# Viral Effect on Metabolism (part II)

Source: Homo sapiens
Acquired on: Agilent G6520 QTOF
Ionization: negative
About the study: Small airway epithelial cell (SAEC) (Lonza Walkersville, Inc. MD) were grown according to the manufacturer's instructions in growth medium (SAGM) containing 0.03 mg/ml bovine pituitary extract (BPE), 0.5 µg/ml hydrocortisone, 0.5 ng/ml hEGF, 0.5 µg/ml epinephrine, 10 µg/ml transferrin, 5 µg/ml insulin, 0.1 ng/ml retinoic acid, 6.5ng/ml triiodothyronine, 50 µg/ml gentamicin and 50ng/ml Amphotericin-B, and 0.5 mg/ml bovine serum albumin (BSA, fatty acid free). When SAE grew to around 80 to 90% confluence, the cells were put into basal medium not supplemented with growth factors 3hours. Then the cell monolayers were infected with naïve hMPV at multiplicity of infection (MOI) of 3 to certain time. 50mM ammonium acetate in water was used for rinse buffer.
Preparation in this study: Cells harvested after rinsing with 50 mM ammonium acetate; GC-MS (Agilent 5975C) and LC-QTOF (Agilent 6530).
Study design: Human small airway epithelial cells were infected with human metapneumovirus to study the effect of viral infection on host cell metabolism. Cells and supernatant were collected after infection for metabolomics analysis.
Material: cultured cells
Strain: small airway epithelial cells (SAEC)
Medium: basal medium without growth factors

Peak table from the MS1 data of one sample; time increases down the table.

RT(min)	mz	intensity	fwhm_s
20.29	134.047	3.7e3	30
20.29	158.925	3.7e3	38
20.29	547.942	2.5e3	36
20.31	408.010	3.2e3	33
20.31	517.473	1.8e3	26
20.33	489.278	1.5e3	15
20.33	645.922	1.4e3	33
20.33	603.920	1.3e3	19
20.34	346.055	3.7e3	31
20.34	544.944	2.7e3	36
20.34	171.138	1.8e3	88
20.36	932.286	2.2e3	35
20.36	311.468	1.3e3	9
20.39	566.934	1.4e3	36
20.39	337.898	1.3e3	58
20.41	263.039	1.4e3	27
20.41	581.900	1.3e3	19
20.41	609.958	1.2e3	33
20.43	423.279	1.5e3	12
20.46	198.955	1.3e3	31
20.48	983.998	1.8e3	100
20.49	1041.039	1.4e3	5
20.53	208.934	1.7e3	49
20.54	325.023	1.3e3	11
20.56	176.981	1.6e3	201
20.66	365.233	1.8e3	24
20.66	180.995	1.2e3	61
20.71	198.960	1.4e3	12
20.73	263.036	1.5e3	8
20.73	345.011	1.2e3	82
20.78	365.228	1.7e3	6
20.79	419.273	1.3e3	78
20.79	487.279	1.2e3	31
20.84	418.246	1.2e3	48
20.86	473.279	2.7e3	60
20.86	461.288	2.0e3	148
20.86	375.177	1.4e3	50
20.86	624.407	1.2e3	24
20.88	463.291	1.6e3	18
20.89	234.925	1.9e3	13
20.91	263.038	1.8e3	11
20.93	287.221	1.3e3	66
20.93	339.025	1.2e3	35
20.96	176.930	2.2e3	36
20.96	448.269	1.7e3	81
20.96	232.177	1.3e3	30
20.98	463.292	1.5e3	12
20.98	418.253	1.3e3	25
20.99	249.024	2.9e3	16
20.99	271.080	1.7e3	84
20.99	198.956	1.4e3	11
21.03	391.252	1.3e3	10
21.03	418.248	1.2e3	28
21.04	330.996	1.5e3	119
21.06	487.283	1.2e3	38
21.08	263.039	1.6e3	18
21.08	195.035	1.3e3	78
21.11	365.231	1.6e3	27
21.13	196.994	2.0e3	44
21.13	489.276	1.9e3	46
21.13	409.279	1.5e3	123
21.13	583.346	1.5e3	22
21.13	345.014	1.3e3	20
21.16	460.308	1.2e3	27
21.24	375.179	1.4e3	51
21.24	347.211	1.3e3	80
21.24	499.274	1.2e3	25
21.29	583.341	1.4e3	11
21.31	581.924	2.1e3	17
21.31	158.924	1.3e3	10
21.33	330.998	1.2e3	9
21.34	249.026	3.1e3	31
21.34	565.941	2.1e3	14
21.34	463.993	2.1e3	14
21.48	473.279	2.5e3	220
21.48	432.265	1.7e3	168
21.48	391.248	1.4e3	57
21.48	116.998	1.4e3	7
21.48	232.178	1.3e3	56
21.49	234.923	2.3e3	94
21.49	176.981	1.4e3	22
21.49	214.911	1.3e3	9
21.53	463.288	1.7e3	42
21.54	254.904	1.2e3	64
21.56	583.337	1.3e3	20
21.58	489.274	1.4e3	15
21.58	487.285	1.2e3	12
21.63	137.936	1.6e3	77
21.63	263.040	1.5e3	16
21.64	330.994	1.2e3	15
21.66	293.893	1.4e3	20
21.66	195.037	1.3e3	13
21.68	475.300	1.5e3	99
21.68	143.108	1.3e3	118
21.71	339.032	1.3e3	15
21.71	609.358	1.2e3	8
21.73	176.980	1.5e3	42
21.73	195.033	1.2e3	17
21.74	338.898	1.5e3	11
21.74	345.013	1.4e3	27
21.74	196.904	1.2e3	23
21.79	249.026	2.8e3	40
21.81	365.235	1.6e3	30
21.81	477.327	1.2e3	48
21.83	391.253	1.3e3	15
21.88	155.061	1.1e3	167
21.89	198.956	1.4e3	35
21.91	254.904	1.3e3	8
21.94	205.054	1.4e3	139
21.99	325.022	1.5e3	36
22.04	325.020	1.8e3	29
22.04	288.909	1.4e3	11
22.06	254.907	1.4e3	26
22.08	286.912	2.3e3	59
22.11	432.261	1.3e3	8
22.18	489.278	1.3e3	21
22.24	286.918	2.9e3	10
22.24	293.891	1.6e3	43
22.26	166.975	1.4e3	9
22.26	294.890	1.4e3	64
22.26	365.236	1.3e3	13
22.26	391.251	1.3e3	21
22.26	351.095	1.2e3	83
22.28	260.921	1.2e3	9
22.28	417.272	1.2e3	18
22.29	255.024	1.4e3	87
22.31	198.959	1.4e3	18
22.33	263.039	1.7e3	30
22.33	274.883	1.6e3	9
22.34	288.914	1.6e3	18
22.34	325.024	1.4e3	10
22.38	345.010	1.4e3	12
22.38	176.979	1.2e3	16
22.41	463.282	1.2e3	5
22.41	270.934	1.2e3	54
22.43	255.022	1.5e3	6
22.44	461.285	1.2e3	13
22.48	463.290	1.4e3	10
22.48	395.867	1.3e3	6
22.49	271.079	1.4e3	37
22.54	304.170	1.3e3	79
22.54	307.014	1.3e3	18
22.56	286.048	1.2e3	73
22.58	391.246	1.2e3	8
22.59	196.994	2.2e3	89
22.59	352.856	1.6e3	83
22.61	380.901	1.5e3	36
22.61	225.080	1.2e3	53
22.68	196.911	1.5e3	16
22.69	260.919	1.3e3	117
22.71	195.034	1.3e3	42
22.73	286.045	1.4e3	13
22.73	398.860	1.2e3	9
22.76	288.908	1.5e3	5
22.76	255.025	1.5e3	55
22.76	291.098	1.2e3	16
22.76	780.028	1.2e3	313
22.78	395.866	1.5e3	16
22.79	263.038	1.7e3	24
22.81	370.870	1.5e3	13
22.84	116.999	1.2e3	17
22.86	198.954	1.6e3	10
22.86	204.914	1.1e3	131
22.88	249.026	2.9e3	34
22.89	132.936	3.0e3	741
22.89	365.239	1.2e3	36
22.91	271.080	1.7e3	48
22.93	98.952	1.9e3	353
22.93	463.290	1.2e3	21
22.94	254.904	1.4e3	33
22.94	155.060	1.3e3	49
22.96	461.290	1.5e3	125
22.96	448.267	1.3e3	74
22.96	196.905	1.3e3	27
22.96	475.839	1.2e3	56
22.98	195.038	1.3e3	17
22.99	254.907	1.5e3	19
22.99	176.979	1.4e3	18
23.03	307.017	1.2e3	16
23.04	198.957	1.7e3	74
23.04	391.248	1.3e3	45
23.11	260.919	1.4e3	24
23.11	263.041	1.4e3	8
23.13	489.286	1.2e3	55
23.14	254.903	1.4e3	5
23.16	435.285	1.9e3	46
23.18	211.064	1.3e3	103
23.19	297.028	1.3e3	73
23.21	155.061	1.3e3	5
23.21	143.107	1.2e3	79
23.23	435.282	1.8e3	14
23.26	380.903	1.5e3	46
23.28	191.020	1.5e3	219
23.33	270.881	2.1e3	188
23.33	297.029	1.3e3	8
23.38	271.082	1.3e3	9
23.43	312.901	1.2e3	35
23.44	254.957	1.3e3	44
23.49	254.023	1.2e3	106
23.51	176.981	1.2e3	4
